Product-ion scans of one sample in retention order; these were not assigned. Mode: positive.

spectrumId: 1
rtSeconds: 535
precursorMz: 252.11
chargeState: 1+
# mz|Height
59.049|999
73.028|171
104.070|427
107.086|303
109.101|269
113.060|169
121.101|274
123.080|553
124.087|166
136.062|412
146.081|662
148.077|161
195.102|305
211.977|526

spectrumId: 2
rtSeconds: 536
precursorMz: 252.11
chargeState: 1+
# mz|Height
59.049|999
59.061|240
104.071|504
113.059|277
123.042|132
123.080|338
123.117|237
136.062|133
146.081|597
193.122|134
195.101|246
210.981|132
211.978|452
235.134|140

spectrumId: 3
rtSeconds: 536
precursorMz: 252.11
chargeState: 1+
# mz|Height
59.049|999
59.061|303
104.071|375
109.101|333
113.060|301
121.101|259
123.041|341
123.080|486
133.101|239
136.062|308
137.096|235
146.081|525
193.123|294
211.977|559

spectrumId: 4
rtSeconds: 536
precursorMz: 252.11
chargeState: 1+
# mz|Height
59.049|999
73.028|274
95.085|278
104.070|522
109.101|346
113.059|272
123.042|350
123.081|529
136.062|453
146.081|406
193.086|238
193.123|342
195.101|299
211.977|490

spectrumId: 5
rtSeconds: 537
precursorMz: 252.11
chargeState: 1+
# mz|Height
56.050|119
59.049|999
101.060|201
104.071|285
109.101|242
113.060|253
123.080|285
124.087|225
125.060|120
128.071|225
136.062|316
146.081|481
195.101|128
211.977|409

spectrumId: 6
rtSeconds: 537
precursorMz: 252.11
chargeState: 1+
# mz|Height
59.049|999
59.061|216
85.076|132
89.060|129
104.070|352
113.059|199
117.091|127
123.080|380
136.062|390
146.081|652
148.077|130
193.123|296
210.982|136
211.978|474

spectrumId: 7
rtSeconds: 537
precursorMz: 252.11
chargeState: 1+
# mz|Height
59.049|999
59.061|268
85.076|268
104.071|383
109.101|134
123.080|350
124.087|135
128.071|244
136.062|348
146.081|586
193.084|253
195.101|271
210.981|138
211.978|449

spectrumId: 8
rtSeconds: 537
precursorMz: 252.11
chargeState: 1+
# mz|Height
59.049|999
59.060|279
95.086|166
104.071|528
109.101|277
113.060|364
123.042|278
123.080|452
136.062|533
146.081|503
193.084|272
193.123|267
211.977|453
235.134|273

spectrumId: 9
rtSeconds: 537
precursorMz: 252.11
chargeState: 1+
# mz|Height
56.050|155
59.049|999
59.061|270
81.070|155
104.070|364
107.085|269
109.101|287
113.060|282
123.042|251
123.080|461
136.061|480
146.081|552
193.123|280
211.978|575

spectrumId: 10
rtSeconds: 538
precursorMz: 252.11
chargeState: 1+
# mz|Height
59.049|999
85.076|268
101.060|227
104.071|395
113.059|130
121.101|236
123.042|129
123.080|496
128.070|129
136.062|302
146.081|401
193.085|193
193.123|248
211.977|349

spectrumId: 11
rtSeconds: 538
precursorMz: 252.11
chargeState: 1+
# mz|Height
59.049|999
104.070|498
109.101|292
113.059|304
121.101|157
123.080|450
123.117|307
128.071|192
136.062|477
146.081|774
193.122|276
195.101|166
211.977|300
235.132|164

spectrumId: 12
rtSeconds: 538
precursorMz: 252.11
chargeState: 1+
# mz|Height
59.049|999
59.061|145
85.076|155
104.071|375
107.085|269
109.101|256
113.059|323
117.091|145
123.080|646
136.062|354
146.081|489
175.148|266
195.101|244
211.977|398

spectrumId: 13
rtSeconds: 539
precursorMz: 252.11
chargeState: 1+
# mz|Height
59.049|999
59.061|271
85.076|209
101.060|217
104.070|282
109.101|204
113.059|249
123.080|366
128.071|229
135.080|202
136.061|366
146.081|456
193.123|201
211.978|416

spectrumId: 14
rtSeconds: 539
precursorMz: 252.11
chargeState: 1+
# mz|Height
56.050|166
59.049|999
85.076|169
95.085|293
104.070|540
109.101|247
113.059|270
123.080|652
136.062|394
146.081|687
177.127|169
193.122|172
195.102|171
211.977|377

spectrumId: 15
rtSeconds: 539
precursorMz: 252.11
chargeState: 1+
# mz|Height
59.049|999
73.028|243
101.060|267
104.071|493
113.060|254
121.101|288
123.042|269
123.080|527
125.059|265
136.062|366
146.081|561
193.122|310
195.101|396
211.977|557

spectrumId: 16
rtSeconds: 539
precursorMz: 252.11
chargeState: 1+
# mz|Height
59.049|999
59.061|244
95.085|250
104.071|397
109.101|285
110.072|280
113.060|272
121.101|322
123.080|619
136.062|377
146.081|488
193.123|168
195.102|272
211.978|366

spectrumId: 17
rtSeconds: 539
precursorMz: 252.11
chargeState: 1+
# mz|Height
59.049|999
59.061|435
85.076|269
98.071|315
104.070|374
112.087|169
113.059|308
117.091|335
121.101|300
123.080|512
136.061|502
146.081|403
195.101|303
211.977|487

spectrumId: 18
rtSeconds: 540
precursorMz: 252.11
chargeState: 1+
# mz|Height
57.034|245
59.049|999
59.061|193
95.085|214
104.070|276
109.101|257
113.059|221
123.080|461
136.062|328
146.081|611
193.084|128
193.122|231
211.977|624
235.132|211

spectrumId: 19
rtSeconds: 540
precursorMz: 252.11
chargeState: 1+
# mz|Height
59.049|999
59.061|259
101.060|256
104.070|360
109.101|261
113.060|293
123.080|436
124.087|268
128.070|247
133.101|143
136.062|392
146.081|549
193.123|306
211.977|429

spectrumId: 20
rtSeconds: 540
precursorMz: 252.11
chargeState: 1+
# mz|Height
59.049|999
59.061|275
95.085|267
104.071|325
109.101|270
113.060|294
123.081|488
128.071|161
136.062|275
137.096|160
146.081|561
195.101|289
210.981|152
211.978|397

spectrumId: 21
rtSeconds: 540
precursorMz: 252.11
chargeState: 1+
# mz|Height
59.049|999
104.071|452
113.060|215
123.042|139
123.080|420
128.071|237
136.062|335
146.081|553
165.077|140
193.123|131
193.159|128
195.101|210
211.977|357
235.133|239

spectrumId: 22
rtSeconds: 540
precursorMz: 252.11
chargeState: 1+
# mz|Height
59.049|999
101.060|128
104.070|273
109.101|123
110.071|206
111.080|211
113.059|216
121.101|131
123.042|215
123.080|369
136.062|248
146.081|574
165.077|130
211.978|386

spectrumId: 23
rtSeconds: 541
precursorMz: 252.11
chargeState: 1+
# mz|Height
59.049|999
95.085|278
104.071|358
107.086|239
113.060|353
121.101|273
123.042|330
123.080|602
124.087|273
136.062|325
146.081|602
193.123|288
195.102|313
211.977|416

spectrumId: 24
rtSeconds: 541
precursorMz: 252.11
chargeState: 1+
# mz|Height
59.049|999
59.061|260
85.076|243
104.071|450
113.059|272
123.080|532
136.062|397
137.096|270
146.081|559
193.085|278
193.122|384
195.101|337
211.977|515
235.134|162

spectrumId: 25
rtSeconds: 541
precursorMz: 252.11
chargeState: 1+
# mz|Height
59.049|999
59.061|188
101.060|300
104.070|363
110.071|190
112.087|405
113.060|326
123.041|185
123.081|600
128.071|308
136.062|344
146.081|701
193.122|272
211.978|516

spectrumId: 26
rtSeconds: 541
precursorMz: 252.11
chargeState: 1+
# mz|Height
59.049|999
95.086|274
101.060|272
104.071|303
109.101|191
113.059|142
123.042|335
123.080|374
128.070|211
136.062|305
146.081|368
193.085|132
195.102|214
211.977|457

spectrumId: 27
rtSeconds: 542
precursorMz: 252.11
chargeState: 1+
# mz|Height
59.049|999
81.070|221
85.076|132
101.060|135
104.070|351
113.059|129
123.042|249
123.080|261
124.087|213
136.062|308
146.081|467
193.084|137
195.101|130
211.977|340

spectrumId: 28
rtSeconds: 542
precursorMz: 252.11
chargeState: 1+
# mz|Height
59.049|999
59.060|271
85.076|270
95.085|226
104.070|433
113.060|261
123.042|271
123.080|530
124.087|221
136.062|304
146.082|556
193.123|263
195.101|312
211.977|367

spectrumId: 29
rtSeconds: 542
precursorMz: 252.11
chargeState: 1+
# mz|Height
59.049|999
59.060|278
104.071|294
111.080|234
113.059|363
123.042|155
123.080|419
124.087|256
128.071|299
136.062|481
146.081|454
195.102|320
211.977|752
235.133|160

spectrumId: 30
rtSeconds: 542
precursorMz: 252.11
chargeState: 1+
# mz|Height
57.070|144
59.049|999
59.061|261
85.076|155
104.070|346
111.044|144
111.092|156
113.059|276
123.042|282
123.080|503
125.096|155
136.062|284
146.081|515
211.978|474

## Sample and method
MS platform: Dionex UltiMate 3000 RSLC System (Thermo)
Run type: standard
Material: deoxyadenosine
Dataset: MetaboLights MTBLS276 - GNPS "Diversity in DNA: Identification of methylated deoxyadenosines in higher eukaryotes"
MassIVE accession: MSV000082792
